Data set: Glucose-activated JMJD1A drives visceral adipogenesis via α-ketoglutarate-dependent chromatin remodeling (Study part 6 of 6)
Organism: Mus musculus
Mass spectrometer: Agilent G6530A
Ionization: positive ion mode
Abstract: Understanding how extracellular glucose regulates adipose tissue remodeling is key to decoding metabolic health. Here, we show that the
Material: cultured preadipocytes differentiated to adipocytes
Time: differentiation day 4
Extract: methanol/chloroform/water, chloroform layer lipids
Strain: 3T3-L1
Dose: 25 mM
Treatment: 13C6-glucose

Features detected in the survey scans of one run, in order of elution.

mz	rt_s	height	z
172.150	608	4.0e2	-
365.361	608	4.0e2	-
116.106	608	3.8e2	-
209.201	608	3.3e2	-
226.197	608	2.9e2	-
824.582	609	7.3e2	1
111.090	609	3.2e2	-
117.094	609	2.7e2	-
237.182	609	3.3e2	-
1490.114	609	3.0e2	-
219.175	609	2.6e2	-
107.073	610	2.6e2	-
100.112	611	3.9e2	-
825.587	611	3.8e2	-
199.171	611	3.2e2	-
1465.136	611	3.2e2	-
150.026	611	2.9e2	-
1491.136	611	2.5e2	-
782.586	611	8.5e2	-
357.303	611	3.8e2	-
794.551	611	3.0e2	-
1450.107	611	3.0e2	1
794.603	611	2.8e2	-
710.521	612	1.0e3	-
509.502	612	6.4e2	1
506.489	612	4.7e2	-
401.287	612	2.6e2	-
781.610	613	8.2e2	-
524.506	613	4.9e2	-
1519.138	613	3.9e2	-
868.635	613	3.8e2	1
207.160	613	3.0e2	-
507.489	613	2.8e2	-
1466.139	613	2.5e2	1
365.356	613	4.7e2	-
707.536	614	9.1e2	-
519.438	614	5.7e2	-
1452.113	614	3.8e2	1
1506.137	615	6.4e2	1
1476.109	615	4.0e2	1
